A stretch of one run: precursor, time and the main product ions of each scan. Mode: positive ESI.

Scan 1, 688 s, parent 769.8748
117.0951 : 86 | 157.1270 : 68 | 175.1372 : 77 | 186.1283 : 49 | 388.2474 : 44 | 389.2503 : 48 | 409.2702 : 41 | 417.2700 : 57 | 438.2883 : 45 | 438.7911 : 47 | 446.2866 : 57 | 446.7927 : 43 | 447.2949 : 60 | 463.2925 : 41 | 467.3118 : 55 | 475.3074 : 100 | 475.8130 : 49 | 496.3318 : 49 | 504.3298 : 68 | 504.8340 : 49 | 505.3341 : 66 | 511.3366 : 42 | 521.3305 : 46 | 525.3536 : 44 | 533.3480 : 80 | 533.8540 : 41 | 562.3723 : 46 | 563.3784 : 45 | 621.4240 : 75 | 637.4125 : 49 | 679.4586 : 60 | 695.4579 : 52 | 720.8304 : 59 | 721.1634 : 81 | 737.5071 : 66 | 753.4973 : 52

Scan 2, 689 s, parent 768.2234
99.0855 : 63 | 115.0806 : 40 | 117.0956 : 100 | 157.1255 : 40 | 175.1369 : 85 | 233.1775 : 38 | 347.2077 : 43 | 380.2487 : 35 | 388.2463 : 39 | 389.2525 : 63 | 409.2713 : 56 | 417.2687 : 60 | 417.7696 : 37 | 438.2916 : 64 | 446.2892 : 53 | 446.7886 : 42 | 447.2966 : 59 | 467.3097 : 69 | 475.3083 : 84 | 496.3301 : 54 | 504.3288 : 59 | 505.3363 : 62 | 521.3331 : 37 | 525.3505 : 41 | 533.3485 : 50 | 563.3754 : 53 | 621.4188 : 60 | 637.4138 : 37 | 679.4606 : 54 | 706.1592 : 44 | 720.8242 : 45 | 721.1617 : 63 | 721.4948 : 63 | 737.5049 : 61 | 753.4987 : 55 | 764.8519 : 37

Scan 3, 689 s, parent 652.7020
87.0489 : 56 | 117.0951 : 65 | 175.1372 : 79 | 226.9558 : 55 | 380.2444 : 57 | 389.2490 : 61 | 405.2522 : 47 | 409.2721 : 71 | 411.2531 : 57 | 417.2619 : 48 | 431.2830 : 54 | 438.2875 : 85 | 447.2977 : 78 | 460.3069 : 58 | 467.3130 : 100 | 482.3087 : 46 | 496.3254 : 50 | 498.3122 : 61 | 509.2953 : 59 | 511.3401 : 54 | 518.3432 : 68 | 525.3585 : 76 | 525.8538 : 47 | 526.3483 : 48 | 548.3620 : 46 | 554.3817 : 61 | 563.3797 : 58 | 583.3889 : 49 | 591.3911 : 59 | 621.4106 : 66 | 649.4258 : 83

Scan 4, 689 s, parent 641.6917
175.1370 : 56 | 388.2484 : 47 | 395.2486 : 48 | 424.2769 : 66 | 431.2806 : 59 | 433.2800 : 62 | 438.2876 : 52 | 447.2943 : 48 | 453.2969 : 74 | 460.3025 : 74 | 461.2975 : 79 | 467.3072 : 48 | 475.3076 : 56 | 482.3089 : 58 | 504.3289 : 48 | 505.3317 : 65 | 511.3382 : 100 | 511.8437 : 64 | 525.3609 : 58 | 526.3436 : 54 | 533.3503 : 72 | 547.3557 : 50 | 548.3535 : 55 | 554.3718 : 46 | 569.3784 : 71 | 569.8783 : 49 | 584.3871 : 51 | 598.4095 : 48

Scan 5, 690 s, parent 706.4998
99.0850 : 24 | 117.0952 : 60 | 157.1089 : 24 | 175.1365 : 40 | 186.1282 : 36 | 233.1785 : 26 | 313.2011 : 32 | 331.2120 : 27 | 351.2287 : 37 | 371.2429 : 29 | 380.2496 : 67 | 380.7511 : 27 | 389.2538 : 72 | 409.2701 : 92 | 409.7717 : 38 | 438.2905 : 100 | 438.7932 : 49 | 447.2956 : 94 | 448.3000 : 23 | 467.3120 : 100 | 467.8145 : 50 | 496.3329 : 85 | 496.8344 : 49 | 505.3366 : 86 | 506.3405 : 23 | 525.3536 : 69 | 525.8560 : 41 | 554.3749 : 42 | 554.8766 : 32 | 563.3792 : 78 | 564.3809 : 23 | 583.3950 : 32 | 621.4208 : 81 | 622.4242 : 29 | 679.4633 : 99 | 680.4657 : 37

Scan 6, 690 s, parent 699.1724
99.0852 : 28 | 108.0900 : 21 | 115.0792 : 28 | 117.0957 : 82 | 157.1096 : 21 | 157.1263 : 31 | 175.1367 : 67 | 186.1286 : 32 | 233.1781 : 36 | 313.2021 : 29 | 331.2144 : 28 | 351.2292 : 29 | 371.2446 : 22 | 380.2508 : 48 | 389.2540 : 75 | 409.2711 : 70 | 409.7717 : 21 | 438.2904 : 77 | 438.7930 : 31 | 447.2948 : 100 | 448.3004 : 19 | 467.3125 : 74 | 467.8144 : 27 | 496.3328 : 63 | 496.8375 : 22 | 505.3373 : 99 | 506.3427 : 20 | 525.3544 : 52 | 525.8559 : 25 | 554.3757 : 30 | 563.3792 : 82 | 564.3813 : 21 | 583.3969 : 27 | 621.4213 : 84 | 679.4614 : 82 | 680.4661 : 23

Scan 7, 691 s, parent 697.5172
87.0489 : 17 | 99.0851 : 25 | 108.0912 : 31 | 115.0789 : 18 | 117.0956 : 78 | 157.1073 : 28 | 157.1262 : 33 | 175.1367 : 63 | 186.1280 : 26 | 233.1784 : 40 | 313.2029 : 32 | 331.2133 : 23 | 351.2303 : 31 | 371.2462 : 30 | 380.2495 : 56 | 389.2546 : 75 | 409.2704 : 77 | 409.7716 : 36 | 429.2856 : 19 | 438.2903 : 87 | 438.7925 : 28 | 447.2969 : 100 | 467.3115 : 86 | 467.8148 : 36 | 496.3349 : 76 | 496.8334 : 35 | 505.3353 : 68 | 506.3404 : 22 | 525.3561 : 61 | 525.8559 : 30 | 554.3753 : 32 | 554.8821 : 20 | 563.3792 : 53 | 583.3961 : 18 | 621.4219 : 53 | 679.4626 : 58

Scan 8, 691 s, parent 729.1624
706.1536 : 100 | 706.4886 : 100 | 706.8223 : 76 | 707.1580 : 38 | 707.4921 : 16 | 707.8261 : 7 | 725.4983 : 10 | 725.8365 : 12 | 726.1668 : 8 | 726.5013 : 6

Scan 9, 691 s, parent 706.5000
99.0846 : 22 | 117.0950 : 56 | 157.1074 : 24 | 157.1258 : 20 | 175.1364 : 37 | 186.1272 : 33 | 233.1777 : 24 | 313.2009 : 30 | 351.2274 : 32 | 371.2425 : 26 | 380.2479 : 66 | 380.7494 : 25 | 389.2525 : 73 | 409.2692 : 91 | 409.7700 : 34 | 438.2892 : 100 | 438.7907 : 45 | 447.2937 : 92 | 448.2968 : 22 | 467.3098 : 97 | 467.8124 : 54 | 496.3308 : 80 | 496.8329 : 45 | 505.3349 : 82 | 506.3384 : 22 | 525.3517 : 62 | 525.8544 : 36 | 554.3735 : 45 | 554.8762 : 28 | 563.3760 : 70 | 564.3791 : 22 | 583.3936 : 33 | 621.4186 : 79 | 622.4229 : 24 | 679.4603 : 98 | 680.4626 : 38

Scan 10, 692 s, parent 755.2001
99.0849 : 28 | 117.0955 : 56 | 175.1364 : 39 | 233.1772 : 34 | 361.2232 : 30 | 366.2316 : 31 | 380.2495 : 38 | 389.2514 : 35 | 395.2546 : 47 | 409.2672 : 40 | 419.2625 : 39 | 424.2734 : 43 | 424.7769 : 35 | 438.2892 : 54 | 447.2918 : 50 | 453.2967 : 57 | 467.3109 : 56 | 477.3046 : 32 | 482.3166 : 49 | 496.3332 : 49 | 505.3354 : 46 | 511.3371 : 55 | 525.3501 : 27 | 535.3448 : 31 | 540.3600 : 47 | 540.8600 : 29 | 569.3817 : 27 | 598.3987 : 31 | 621.4166 : 28 | 651.4295 : 33 | 679.4598 : 52 | 706.1534 : 77 | 706.4830 : 100 | 706.8198 : 69 | 709.4743 : 38 | 737.5041 : 49

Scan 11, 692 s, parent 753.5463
99.0851 : 32 | 117.0950 : 42 | 175.1357 : 58 | 233.1772 : 31 | 361.2220 : 35 | 389.2523 : 34 | 395.2532 : 38 | 409.2682 : 38 | 419.2627 : 40 | 424.2755 : 53 | 438.2901 : 55 | 447.2932 : 46 | 453.2936 : 54 | 453.7988 : 30 | 467.3111 : 29 | 477.3037 : 39 | 482.3138 : 46 | 496.3293 : 32 | 496.8324 : 30 | 505.3351 : 41 | 511.3367 : 48 | 525.3536 : 39 | 535.3449 : 28 | 540.3557 : 32 | 569.3777 : 27 | 593.3840 : 29 | 621.4169 : 35 | 651.4286 : 30 | 679.4597 : 40 | 706.1514 : 100 | 706.4863 : 98 | 706.8207 : 73 | 707.1539 : 37 | 709.4718 : 34 | 737.5016 : 44 | 750.5087 : 32

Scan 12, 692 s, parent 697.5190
99.0841 : 23 | 108.0916 : 22 | 115.0792 : 27 | 117.0952 : 79 | 157.1081 : 21 | 157.1256 : 25 | 175.1365 : 62 | 186.1277 : 20 | 233.1770 : 32 | 313.2003 : 29 | 331.2088 : 22 | 351.2288 : 33 | 371.2410 : 26 | 380.2476 : 59 | 389.2527 : 64 | 409.2703 : 70 | 409.7711 : 34 | 429.2836 : 23 | 438.2893 : 99 | 438.7911 : 33 | 447.2936 : 100 | 467.3112 : 97 | 467.8122 : 39 | 496.3312 : 65 | 496.8336 : 40 | 505.3341 : 75 | 525.3510 : 46 | 525.8532 : 27 | 554.3729 : 37 | 554.8760 : 21 | 563.3765 : 59 | 583.3902 : 21 | 612.4135 : 21 | 621.4152 : 51 | 679.4579 : 56 | 695.2286 : 24

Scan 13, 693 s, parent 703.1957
117.0949 : 60 | 157.1069 : 25 | 175.1364 : 40 | 186.1270 : 33 | 233.1765 : 25 | 313.2012 : 28 | 331.2096 : 24 | 351.2272 : 33 | 371.2407 : 27 | 380.2465 : 57 | 389.2518 : 68 | 409.2679 : 94 | 409.7694 : 36 | 438.2881 : 100 | 438.7898 : 45 | 447.2929 : 91 | 448.2957 : 24 | 467.3096 : 96 | 467.8115 : 47 | 496.3299 : 76 | 496.8313 : 44 | 505.3343 : 78 | 525.3515 : 67 | 525.8522 : 32 | 554.3719 : 49 | 554.8730 : 26 | 563.3762 : 78 | 564.3792 : 25 | 583.3943 : 27 | 621.4171 : 81 | 622.4212 : 28 | 679.4590 : 96 | 680.4635 : 33 | 699.9669 : 22 | 700.2147 : 35 | 700.4659 : 26

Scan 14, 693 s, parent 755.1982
99.0846 : 42 | 117.0946 : 74 | 157.1256 : 50 | 175.1361 : 66 | 380.2462 : 49 | 389.2537 : 50 | 395.2535 : 59 | 409.2668 : 66 | 419.2610 : 65 | 424.2739 : 80 | 438.2891 : 63 | 438.7921 : 41 | 447.2920 : 58 | 453.2958 : 72 | 453.7942 : 43 | 467.3088 : 64 | 477.2997 : 58 | 482.3152 : 81 | 482.8158 : 42 | 496.3337 : 49 | 505.3345 : 70 | 511.3358 : 77 | 525.3517 : 59 | 535.3419 : 39 | 540.3558 : 69 | 540.8549 : 48 | 563.3746 : 48 | 598.3998 : 45 | 621.4155 : 53 | 651.4266 : 45 | 679.4611 : 65 | 706.1522 : 98 | 706.4849 : 100 | 706.8190 : 84 | 709.4674 : 46 | 737.4975 : 50

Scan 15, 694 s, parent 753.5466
99.0843 : 43 | 115.0790 : 37 | 117.0940 : 62 | 157.1251 : 36 | 175.1356 : 47 | 186.1272 : 30 | 233.1765 : 35 | 361.2218 : 34 | 389.2495 : 34 | 395.2522 : 41 | 409.2675 : 40 | 419.2619 : 39 | 424.2747 : 55 | 438.2895 : 52 | 447.2937 : 55 | 453.2941 : 55 | 467.3090 : 52 | 477.3040 : 43 | 482.3149 : 62 | 482.8119 : 31 | 496.3309 : 41 | 505.3328 : 43 | 511.3343 : 56 | 525.3521 : 37 | 540.3557 : 39 | 563.3758 : 35 | 569.3779 : 29 | 593.3864 : 34 | 621.4183 : 42 | 651.4313 : 35 | 679.4599 : 54 | 706.1490 : 100 | 706.4841 : 87 | 706.8216 : 71 | 709.4679 : 37 | 737.5002 : 44

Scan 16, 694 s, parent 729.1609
706.1508 : 91 | 706.4839 : 100 | 706.8181 : 58 | 707.1529 : 30 | 707.4870 : 13 | 707.8218 : 6 | 725.4966 : 23 | 725.8314 : 31 | 726.1649 : 26 | 726.5012 : 10

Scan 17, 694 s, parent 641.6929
89.0654 : 48 | 351.2285 : 44 | 360.2076 : 40 | 380.2452 : 73 | 389.2383 : 46 | 409.2690 : 61 | 424.2750 : 36 | 431.2771 : 62 | 431.7797 : 44 | 438.2867 : 80 | 460.3021 : 55 | 467.3161 : 88 | 468.3164 : 36 | 496.3287 : 100 | 496.8327 : 53 | 505.3184 : 41 | 518.3364 : 43 | 525.3557 : 77 | 526.3618 : 37 | 534.3362 : 86 | 554.3723 : 86 | 554.8673 : 46 | 583.3967 : 45 | 592.3821 : 40 | 612.4106 : 40 | 621.4158 : 43 | 639.3826 : 42

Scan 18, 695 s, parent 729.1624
706.1493 : 100 | 706.4840 : 100 | 706.8172 : 74 | 707.1534 : 39 | 707.4856 : 13 | 707.8215 : 4 | 725.4951 : 35 | 725.8306 : 58 | 726.1644 : 43 | 726.5016 : 21 | 726.8319 : 9

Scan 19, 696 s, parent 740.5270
99.0849 : 44 | 117.0953 : 50 | 175.1357 : 73 | 186.1271 : 48 | 373.2385 : 44 | 380.2508 : 56 | 389.2517 : 57 | 402.2608 : 100 | 409.2665 : 60 | 431.2826 : 85 | 431.7854 : 42 | 433.2769 : 64 | 438.2900 : 73 | 447.2918 : 60 | 460.3019 : 93 | 460.8055 : 44 | 467.3063 : 79 | 467.8125 : 44 | 489.3217 : 80 | 496.3279 : 59 | 496.8288 : 43 | 505.3342 : 72 | 518.3453 : 55 | 525.3513 : 49 | 547.3632 : 56 | 549.3606 : 57 | 563.3758 : 47 | 576.3853 : 47 | 621.4175 : 53 | 665.4419 : 46 | 679.4552 : 67 | 720.8224 : 77 | 721.1605 : 78 | 721.4913 : 43 | 723.4841 : 51 | 737.4990 : 71

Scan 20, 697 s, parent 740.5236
115.0786 : 51 | 117.0953 : 78 | 175.1361 : 59 | 233.1780 : 61 | 373.2394 : 45 | 375.2372 : 48 | 380.2505 : 65 | 389.2522 : 54 | 402.2581 : 66 | 409.2671 : 58 | 431.2784 : 83 | 433.2784 : 55 | 438.2867 : 84 | 447.2914 : 85 | 460.3009 : 100 | 460.8027 : 50 | 467.3093 : 78 | 489.3220 : 78 | 489.8249 : 46 | 491.3189 : 50 | 496.3303 : 77 | 505.3347 : 51 | 518.3419 : 63 | 518.8456 : 53 | 525.3500 : 60 | 547.3636 : 45 | 549.3612 : 46 | 554.3704 : 47 | 563.3755 : 54 | 621.4175 : 50 | 665.4445 : 55 | 679.4585 : 80 | 721.1616 : 69 | 723.4832 : 63 | 737.4962 : 71 | 738.5092 : 50

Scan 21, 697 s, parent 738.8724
117.0947 : 98 | 175.1364 : 89 | 186.1256 : 69 | 233.1773 : 64 | 373.2388 : 59 | 389.2540 : 73 | 402.2626 : 56 | 409.2693 : 77 | 431.2841 : 82 | 433.2774 : 70 | 438.2870 : 94 | 447.2913 : 100 | 460.3012 : 89 | 467.3085 : 84 | 489.3218 : 76 | 491.3231 : 51 | 496.3326 : 71 | 505.3344 : 88 | 518.3414 : 84 | 525.3516 : 61 | 547.3671 : 69 | 549.3610 : 63 | 563.3735 : 75 | 607.4051 : 54 | 621.4196 : 74 | 665.4453 : 61 | 679.4610 : 98 | 720.8265 : 56 | 721.1625 : 49 | 723.4869 : 72 | 735.4972 : 91 | 735.7493 : 59 | 735.8342 : 70 | 736.1688 : 50 | 736.4888 : 62 | 736.7364 : 55

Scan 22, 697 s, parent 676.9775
87.0491 : 42 | 117.0959 : 70 | 133.0885 : 59 | 157.1250 : 42 | 175.1367 : 100 | 381.2399 : 72 | 410.2573 : 63 | 438.2867 : 59 | 439.2786 : 66 | 461.2939 : 54 | 468.2996 : 49 | 475.3095 : 43 | 497.3249 : 80 | 497.8222 : 41 | 504.3317 : 43 | 505.3215 : 56 | 511.3356 : 59 | 525.3553 : 51 | 526.3373 : 63 | 533.3470 : 55 | 540.3555 : 53 | 547.3590 : 47 | 554.3691 : 46 | 555.3660 : 49 | 563.3640 : 47 | 584.3799 : 50 | 606.4001 : 48 | 613.4065 : 53 | 671.4464 : 55 | 674.1878 : 47 | 674.4462 : 86 | 674.6985 : 58 | 674.9515 : 60 | 675.2001 : 50 | 675.4512 : 80

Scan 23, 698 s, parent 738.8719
99.0857 : 39 | 117.0952 : 100 | 157.1264 : 54 | 175.1358 : 74 | 186.1277 : 33 | 233.1769 : 36 | 375.2361 : 52 | 380.2509 : 42 | 389.2529 : 56 | 402.2633 : 43 | 409.2712 : 63 | 431.2843 : 72 | 433.2782 : 65 | 438.2926 : 63 | 438.7908 : 34 | 447.2948 : 66 | 460.3043 : 68 | 460.8056 : 35 | 467.3105 : 86 | 489.3250 : 69 | 491.3218 : 47 | 496.3306 : 58 | 505.3367 : 58 | 518.3470 : 67 | 525.3515 : 43 | 547.3632 : 42 | 549.3633 : 36 | 554.3740 : 36 | 563.3792 : 39 | 607.4037 : 42 | 621.4221 : 55 | 665.4458 : 46 | 679.4624 : 59 | 723.4907 : 60 | 736.4994 : 40 | 736.9946 : 34

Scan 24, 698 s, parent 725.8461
117.0953 : 7 | 157.1268 : 4 | 175.1374 : 5 | 186.1281 : 4 | 233.1782 : 3 | 313.1975 : 3 | 351.2284 : 3 | 380.2491 : 7 | 380.7504 : 3 | 389.2543 : 7 | 409.2699 : 8 | 409.7704 : 3 | 438.2926 : 8 | 438.7932 : 4 | 447.2958 : 8 | 467.3130 : 8 | 467.8151 : 6 | 496.3300 : 8 | 496.8362 : 5 | 505.3369 : 7 | 525.3526 : 7 | 525.8573 : 5 | 554.3736 : 5 | 554.8766 : 3 | 563.3812 : 6 | 583.3939 : 3 | 583.9014 : 3 | 621.4192 : 8 | 679.4654 : 8 | 680.4682 : 3 | 706.1537 : 31 | 706.4892 : 32 | 706.8224 : 23 | 707.1559 : 7 | 707.4873 : 4 | 725.8356 : 100

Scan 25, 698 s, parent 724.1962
87.0498 : 8 | 117.0952 : 18 | 157.1262 : 9 | 175.1363 : 18 | 186.1277 : 10 | 233.1775 : 10 | 371.2428 : 9 | 380.2508 : 11 | 389.2520 : 15 | 409.2723 : 24 | 409.7705 : 9 | 438.2898 : 22 | 447.2939 : 22 | 467.3118 : 19 | 467.8122 : 9 | 496.3322 : 20 | 496.8278 : 9 | 505.3360 : 20 | 525.3550 : 13 | 554.3754 : 12 | 563.3770 : 14 | 612.4163 : 9 | 621.4212 : 18 | 679.4650 : 18 | 680.4644 : 9 | 706.1523 : 61 | 706.4888 : 58 | 706.8228 : 30 | 707.1561 : 10 | 720.8275 : 61 | 721.1627 : 100 | 721.4965 : 79 | 721.8340 : 32 | 722.1634 : 11 | 722.2311 : 8 | 722.4965 : 14

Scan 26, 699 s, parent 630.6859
117.0954 : 40 | 158.9653 : 43 | 175.1335 : 31 | 177.1144 : 30 | 226.9519 : 98 | 367.2268 : 29 | 371.2427 : 30 | 402.2598 : 48 | 409.2626 : 30 | 409.7719 : 33 | 425.2623 : 38 | 429.2830 : 30 | 431.2832 : 32 | 432.2741 : 29 | 438.2867 : 100 | 447.3001 : 33 | 460.3027 : 41 | 460.8112 : 32 | 467.3135 : 66 | 496.3326 : 52 | 496.8356 : 34 | 505.3345 : 44 | 525.3477 : 51 | 547.3620 : 34 | 548.3604 : 34 | 554.3713 : 48 | 569.8800 : 36 | 570.3671 : 34 | 576.8842 : 32 | 583.3923 : 31 | 621.4192 : 31

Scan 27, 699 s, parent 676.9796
115.0815 : 48 | 117.0959 : 100 | 133.0905 : 55 | 175.1352 : 80 | 380.2519 : 53 | 388.2483 : 47 | 389.2488 : 61 | 409.2685 : 59 | 419.2643 : 64 | 438.2943 : 55 | 447.2899 : 47 | 468.3040 : 64 | 489.3262 : 61 | 497.3240 : 70 | 504.3297 : 48 | 505.3315 : 51 | 519.3349 : 61 | 525.3524 : 49 | 525.8523 : 60 | 541.3553 : 63 | 554.3755 : 53 | 555.3646 : 49 | 563.3698 : 53 | 563.8710 : 49 | 583.3969 : 58 | 591.3903 : 48 | 613.4024 : 67 | 651.4308 : 48 | 674.4503 : 56 | 674.7031 : 68 | 674.9517 : 51 | 675.4543 : 54 | 676.9702 : 73

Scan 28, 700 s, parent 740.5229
117.0952 : 71 | 157.1273 : 43 | 175.1367 : 51 | 186.1275 : 47 | 373.2405 : 52 | 375.2380 : 48 | 380.2481 : 62 | 389.2541 : 61 | 402.2615 : 63 | 409.2696 : 76 | 431.2816 : 100 | 433.2801 : 58 | 438.2926 : 73 | 438.7920 : 47 | 447.2957 : 73 | 460.3050 : 89 | 467.3134 : 71 | 467.8139 : 43 | 489.3260 : 76 | 489.8267 : 42 | 491.3207 : 63 | 496.3338 : 75 | 505.3367 : 68 | 518.3465 : 53 | 518.8510 : 41 | 525.3527 : 55 | 547.3666 : 48 | 554.3732 : 45 | 563.3779 : 54 | 576.3842 : 44 | 607.4056 : 45 | 621.4199 : 52 | 665.4435 : 52 | 679.4642 : 59 | 723.4877 : 55 | 737.5019 : 91

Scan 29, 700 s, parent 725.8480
117.0958 : 29 | 157.1069 : 16 | 157.1248 : 16 | 175.1365 : 20 | 186.1284 : 23 | 233.1787 : 15 | 313.2003 : 20 | 331.2120 : 14 | 351.2296 : 17 | 371.2439 : 16 | 380.2495 : 36 | 380.7516 : 17 | 389.2531 : 40 | 409.2697 : 54 | 409.7715 : 28 | 438.2914 : 71 | 438.7928 : 32 | 447.2944 : 55 | 467.3124 : 67 | 467.8132 : 39 | 496.3330 : 55 | 496.8361 : 29 | 505.3372 : 40 | 525.3555 : 41 | 525.8574 : 28 | 554.3752 : 34 | 554.8758 : 17 | 563.3776 : 37 | 583.3972 : 22 | 621.4207 : 36 | 679.4606 : 53 | 680.4651 : 19 | 706.1522 : 79 | 706.4879 : 100 | 706.8232 : 51 | 707.1602 : 27

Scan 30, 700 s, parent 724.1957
117.0953 : 46 | 157.1071 : 21 | 157.1261 : 26 | 175.1373 : 44 | 186.1283 : 37 | 233.1774 : 19 | 313.2015 : 23 | 380.2480 : 46 | 380.7541 : 20 | 389.2535 : 47 | 409.2696 : 47 | 409.7722 : 31 | 438.2932 : 75 | 438.7933 : 26 | 447.2958 : 62 | 467.3107 : 69 | 467.8127 : 28 | 496.3312 : 57 | 496.8333 : 26 | 505.3363 : 52 | 525.3557 : 37 | 525.8578 : 28 | 554.3771 : 29 | 563.3797 : 46 | 583.3987 : 24 | 621.4207 : 57 | 679.4626 : 55 | 680.4681 : 20 | 706.1526 : 80 | 706.4885 : 85 | 706.8216 : 35 | 720.8296 : 76 | 721.1636 : 100 | 721.4981 : 75 | 721.8330 : 30 | 722.4886 : 20

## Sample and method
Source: Mus musculus
Mass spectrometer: impact
Treatment: uninfected control
Infection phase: post
Health: healthy
Method: LC-MS C18 positive ESI, maXis Impact
Time: day 90 post-infection
Material: feces
Extract: 50% methanol
Latitude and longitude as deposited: 32.84 N, 117.26 W
Keywords: Chagas, fecal, Trypanosoma cruzi
